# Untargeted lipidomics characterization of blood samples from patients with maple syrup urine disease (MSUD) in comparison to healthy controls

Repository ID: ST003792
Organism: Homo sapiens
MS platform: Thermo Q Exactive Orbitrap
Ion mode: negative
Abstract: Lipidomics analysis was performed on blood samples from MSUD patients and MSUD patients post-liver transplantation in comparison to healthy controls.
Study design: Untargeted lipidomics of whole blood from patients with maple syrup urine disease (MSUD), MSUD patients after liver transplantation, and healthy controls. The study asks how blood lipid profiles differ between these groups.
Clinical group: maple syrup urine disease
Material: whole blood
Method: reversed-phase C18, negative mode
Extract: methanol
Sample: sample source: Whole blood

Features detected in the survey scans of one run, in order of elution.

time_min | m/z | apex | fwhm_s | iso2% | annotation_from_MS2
3.11 | 796.5491 | 4.7e5 | 4 | - |
3.12 | 788.5455 | 3.9e7 | 4 | - |
3.12 | 736.4925 | 4.6e6 | 5 | - | PE 36:5, C41H72NO8P [M-H]-
3.12 | 699.4971 | 3.2e6 | 4 | - | PA 36:2, C39H73O8P [M-H]-
3.12 | 1493.1192 | 8.2e5 | 4 | - |
3.12 | 353.3425 | 3.0e5 | 8 | - |
3.14 | 864.5756 | 1.5e7 | 4 | - |
3.14 | 787.5972 | 5.5e6 | 4 | - |
3.14 | 812.9704 | 1.2e6 | 4 | - |
3.14 | 776.5496 | 6.5e5 | 4 | - |
3.16 | 762.5077 | 1.4e8 | 4 | - |
3.16 | 840.5752 | 4.6e7 | 5 | - |
3.16 | 688.4921 | 1.2e7 | 4 | - |
3.16 | 712.4924 | 5.9e6 | 5 | - | PE 34:3, C39H72NO8P [M-H]-
3.16 | 802.5605 | 4.8e6 | 5 | - | C43H81NO10P-
3.16 | 764.5954 | 3.6e6 | 7 | - |
3.16 | 659.5134 | 2.5e6 | 5 | - |
3.16 | 771.5159 | 2.1e6 | 4 | - |
3.16 | 707.5022 | 1.2e6 | 5 | - |
3.16 | 750.5078 | 1.1e6 | 4 | - | PE 37:5, C42H74NO8P [M-H]-
3.16 | 890.5906 | 9.8e5 | 5 | - |
3.16 | 744.4977 | 9.6e5 | 4 | - |
3.16 | 822.5655 | 8.4e5 | 5 | - |
3.16 | 826.5568 | 7.7e5 | 11 | - |
3.16 | 852.5752 | 7.7e5 | 5 | - |
3.16 | 798.5642 | 4.5e5 | 5 | - |
3.16 | 234.9754 | 3.8e5 | 6 | - |
3.16 | 733.5205 | 3.1e5 | 7 | - |
3.16 | 782.5332 | 2.6e5 | 5 | - |
3.16 | 467.4104 | 2.5e5 | 5 | - |
3.16 | 709.5180 | 2.4e5 | 8 | - |
3.18 | 816.5760 | 1.8e8 | 4 | - | PC 34:2, C42H80NO8P [M+CH3COO]-
3.18 | 738.5080 | 1.3e8 | 3 | 24 |
3.18 | 788.5209 | 3.0e7 | 3 | - | PE 40:7, C45H76NO8P [M-H]-
3.18 | 720.4974 | 2.8e7 | 5 | - |
3.18 | 866.5904 | 8.9e6 | 6 | - | C46H82NO8P [M+CH3COO]-
3.18 | 775.5970 | 2.0e6 | 5 | - |
3.18 | 675.4971 | 9.6e5 | 3 | - | PA 34:0, C37H73O8P [M-H]-
3.18 | 898.5787 | 7.5e5 | 5 | - |
3.18 | 778.5614 | 5.1e5 | 6 | - |
3.18 | 726.5103 | 5.1e5 | 8 | - |
3.18 | 265.1478 | 3.6e5 | 5 | - |
3.18 | 794.5323 | 3.4e5 | 5 | - |
3.20 | 714.5080 | 4.0e7 | 5 | - |
3.20 | 842.5906 | 3.3e7 | 5 | 14 |
3.20 | 701.5127 | 1.6e6 | 3 | 18 |
3.20 | 1498.0804 | 1.3e6 | 5 | - |
3.20 | 1472.0609 | 9.9e5 | 8 | - |
3.20 | 828.5759 | 5.1e5 | 7 | - |
3.22 | 764.5218 | 5.4e7 | 6 | - | PE 38:5, C43H76NO8P [M-H]-
3.22 | 830.5913 | 2.3e6 | 5 | - | PC 35:2, C43H82NO8P [M+CH3COO]-
3.22 | 824.5809 | 2.1e6 | 6 | - |
3.22 | 367.3579 | 1.3e6 | 3 | - |
3.22 | 854.5898 | 7.1e5 | 3 | - | C46H84NO8P [M+HCOO]-
3.24 | 792.5761 | 3.0e7 | 5 | - |
3.24 | 746.5131 | 2.5e7 | 5 | - |
3.24 | 789.6125 | 1.3e7 | 5 | 13 |
3.24 | 826.5962 | 2.6e6 | 5 | 17 | C46H85NO9P-
3.24 | 800.5811 | 1.5e6 | 6 | - | C42H80NO7P [M+CH3COO]-
3.24 | 813.9777 | 1.3e6 | 5 | - |
3.24 | 804.5743 | 1.3e6 | 8 | - | C43H83NO10P-
3.24 | 752.5229 | 9.2e5 | 5 | 19 |
3.24 | 1475.0834 | 6.4e5 | 5 | - |
3.24 | 850.5966 | 5.2e5 | 7 | - |
3.24 | 900.5940 | 4.3e5 | 7 | - |
3.24 | 734.5136 | 3.6e5 | 3 | - |
3.24 | 481.4263 | 2.3e5 | 11 | - |
3.26 | 818.5915 | 9.0e7 | 5 | 14 |
3.26 | 722.5130 | 5.3e7 | 5 | 12 |
3.26 | 772.5284 | 9.6e6 | 4 | - |
3.26 | 892.6072 | 3.3e6 | 5 | - |
3.26 | 698.5130 | 3.2e6 | 4 | - | C39H74NO7P [M-H]-
3.26 | 690.5080 | 2.5e6 | 4 | - |
3.26 | 815.6285 | 1.5e6 | 4 | - |
3.26 | 852.6116 | 1.3e6 | 8 | - | C46H84NO7P [M+CH3COO]-
3.26 | 1393.8556 | 1.1e6 | 4 | - |
3.26 | 728.5239 | 5.9e5 | 5 | - |
3.28 | 716.5236 | 7.3e7 | 4 | 11 |
3.28 | 844.6071 | 5.3e7 | 4 | 15 |
3.28 | 748.5281 | 4.0e7 | 5 | - |
3.28 | 868.6070 | 1.3e7 | 5 | - |
3.28 | 790.5367 | 6.1e6 | 8 | - |
3.28 | 1476.0977 | 1.1e6 | 5 | - |
3.28 | 1466.0559 | 6.5e5 | 5 | - |
3.28 | 806.5909 | 6.0e5 | 4 | - |
3.28 | 381.3736 | 3.3e5 | 8 | - |
3.30 | 766.5390 | 6.0e7 | 5 | 13 |
3.30 | 742.5393 | 4.2e7 | 4 | - |
3.30 | 596.5257 | 1.9e7 | 4 | - |
3.30 | 792.5532 | 9.5e6 | 4 | - | PE 40:5, C45H80NO8P [M-H]-
3.30 | 736.5287 | 3.0e6 | 4 | - |
3.30 | 832.6068 | 2.0e6 | 4 | - |
3.30 | 894.6212 | 1.6e6 | 6 | - |
3.30 | 867.6596 | 1.4e6 | 5 | - |
3.30 | 1484.0670 | 9.6e5 | 6 | - |
3.30 | 926.6102 | 2.8e5 | 4 | - |
3.30 | 803.6317 | 2.6e5 | 5 | - |
3.30 | 1469.0762 | 2.4e5 | 5 | - |
3.32 | 870.6218 | 1.3e7 | 5 | 16 | PC 38:3, C46H86NO8P [M+CH3COO]-
3.32 | 804.6118 | 4.4e6 | 4 | - |
3.32 | 533.4060 | 3.3e6 | 16 | 8 |
3.32 | 1369.8565 | 3.3e6 | 4 | - |
3.32 | 536.5041 | 2.2e6 | 4 | - |
3.32 | 730.5392 | 2.0e6 | 4 | - | PE 35:1, C40H78NO8P [M-H]-
3.32 | 762.5434 | 1.6e6 | 5 | - |
3.32 | 802.5976 | 1.5e6 | 4 | - |
3.32 | 673.5047 | 1.2e6 | 8 | - |
3.32 | 473.3847 | 7.6e5 | 17 | - |
3.32 | 582.5103 | 6.5e5 | 4 | - |
3.32 | 855.6630 | 5.2e5 | 6 | - |
3.32 | 738.5392 | 3.7e5 | 5 | - |
3.32 | 878.6278 | 3.4e5 | 6 | - |
3.32 | 858.6203 | 2.5e5 | 6 | - |
3.32 | 695.5473 | 2.4e5 | 5 | - |
3.34 | 774.5441 | 3.7e7 | 5 | - |
3.34 | 700.5286 | 2.2e7 | 5 | 11 |
3.34 | 820.6075 | 1.0e7 | 4 | 13 |
3.34 | 1395.8717 | 6.4e6 | 5 | - |
3.34 | 817.6441 | 5.7e6 | 5 | 13 |
3.34 | 1335.8505 | 1.6e6 | 6 | - |
3.34 | 854.6270 | 1.4e6 | 5 | - |
3.34 | 830.6277 | 9.3e5 | 6 | - |
3.34 | 800.5588 | 7.7e5 | 6 | - |
3.34 | 395.3890 | 5.7e5 | 5 | - |
3.34 | 1478.0952 | 4.8e5 | 5 | - |
3.34 | 880.6446 | 2.9e5 | 6 | - |
3.36 | 750.5441 | 9.8e7 | 6 | 16 |
3.36 | 776.5590 | 4.1e7 | 5 | - |
3.36 | 869.6752 | 2.6e7 | 4 | - |
3.36 | 595.5418 | 2.1e7 | 5 | - |
3.36 | 847.6260 | 1.2e7 | 5 | - |
3.36 | 726.5444 | 1.0e7 | 4 | - |
3.36 | 843.6596 | 7.4e6 | 5 | - |
3.36 | 649.5046 | 2.2e6 | 4 | - |
3.36 | 581.5264 | 4.7e5 | 6 | - |
3.36 | 795.6405 | 4.5e5 | 4 | - |
3.36 | 832.5485 | 3.9e5 | 5 | - |
3.39 | 744.5550 | 2.8e7 | 5 | 12 |
3.39 | 675.5203 | 6.3e6 | 5 | - |
3.39 | 794.5704 | 6.3e6 | 4 | 13 |
3.39 | 770.5693 | 2.4e6 | 5 | - |
3.39 | 802.5754 | 1.7e6 | 5 | - |
3.39 | 764.5595 | 1.5e6 | 5 | 18 | C44H80NO7P [M-H]-
3.39 | 1048.7584 | 1.4e6 | 4 | - |
3.39 | 1192.7933 | 1.3e6 | 5 | - |
3.39 | 895.6910 | 9.2e5 | 4 | - |
3.39 | 873.6400 | 8.9e5 | 5 | - |
3.39 | 1383.8710 | 8.1e5 | 6 | - |
3.39 | 593.3727 | 3.3e5 | 21 | - |
3.41 | 1397.8873 | 2.2e7 | 4 | 35 |
3.41 | 1337.8662 | 6.0e6 | 4 | 32 |
3.41 | 857.6754 | 4.8e6 | 5 | - |
3.41 | 1030.7404 | 2.1e6 | 4 | - |
3.41 | 806.6289 | 2.0e6 | 5 | - |
3.41 | 1423.9040 | 1.1e6 | 4 | - |
3.41 | 1413.8827 | 9.5e5 | 5 | 56 |
3.41 | 601.5161 | 8.0e5 | 4 | - |
3.41 | 610.5414 | 5.9e5 | 5 | - |
3.41 | 887.6853 | 5.7e5 | 6 | - |
3.41 | 698.4397 | 3.6e5 | 8 | - |
3.41 | 882.6589 | 3.4e5 | 5 | - |
3.41 | 725.5378 | 2.6e5 | 5 | - |
3.41 | 860.5785 | 2.5e5 | 5 | - |
3.41 | 674.1838 | 2.4e5 | 6 | - |
3.43 | 778.5753 | 4.8e7 | 5 | 19 |
3.43 | 845.6754 | 3.4e7 | 5 | 14 |
3.43 | 728.5600 | 2.7e7 | 4 | 13 | C41H80NO7P [M-H]-
3.43 | 652.5238 | 7.0e6 | 5 | - |
3.43 | 676.5885 | 1.8e6 | 4 | - |
3.43 | 828.5913 | 5.6e5 | 5 | - |
3.43 | 637.5049 | 3.7e5 | 5 | - |
3.45 | 871.6910 | 9.9e7 | 5 | - |
3.45 | 623.5732 | 1.4e7 | 4 | - |
3.45 | 897.7067 | 4.8e6 | 4 | - |
3.45 | 804.5907 | 4.2e6 | 5 | - | C47H84NO7P [M-H]-
3.45 | 769.6229 | 3.6e6 | 5 | 26 |
3.45 | 702.6033 | 3.1e6 | 5 | - |
3.45 | 1194.8092 | 2.6e6 | 4 | 33 |
3.45 | 797.6523 | 1.9e6 | 5 | - |
3.45 | 755.5793 | 1.2e6 | 6 | - |
3.45 | 847.6453 | 8.1e5 | 4 | - |
3.45 | 772.5849 | 7.1e5 | 5 | - | PE 38:1, C43H84NO8P [M-H]-
3.45 | 547.4217 | 6.9e5 | 21 | 12 |
3.45 | 609.5576 | 6.7e5 | 5 | - |
3.45 | 953.6945 | 5.9e5 | 5 | - |
3.45 | 1411.9034 | 4.4e5 | 5 | - |
3.45 | 663.5206 | 4.2e5 | 4 | - |
3.45 | 743.6073 | 3.6e5 | 6 | - |
3.45 | 1134.7889 | 3.2e5 | 4 | - |
3.45 | 908.6752 | 2.3e5 | 5 | - |
3.47 | 627.5207 | 3.4e6 | 4 | - |
3.47 | 639.5206 | 4.8e5 | 5 | - |
3.47 | 798.6004 | 2.8e5 | 5 | - |
3.47 | 910.6918 | 2.5e5 | 6 | - |
3.49 | 859.6913 | 1.3e7 | 5 | 16 | SM 42:1;O2, C47H95N2O6P [M+HCOO]-
3.49 | 678.6043 | 8.2e6 | 4 | - |
3.49 | 680.5547 | 5.1e6 | 4 | - |
3.49 | 652.5887 | 4.7e6 | 5 | - |
3.49 | 806.6070 | 2.3e6 | 4 | - |
3.49 | 885.7075 | 2.2e6 | 5 | - |
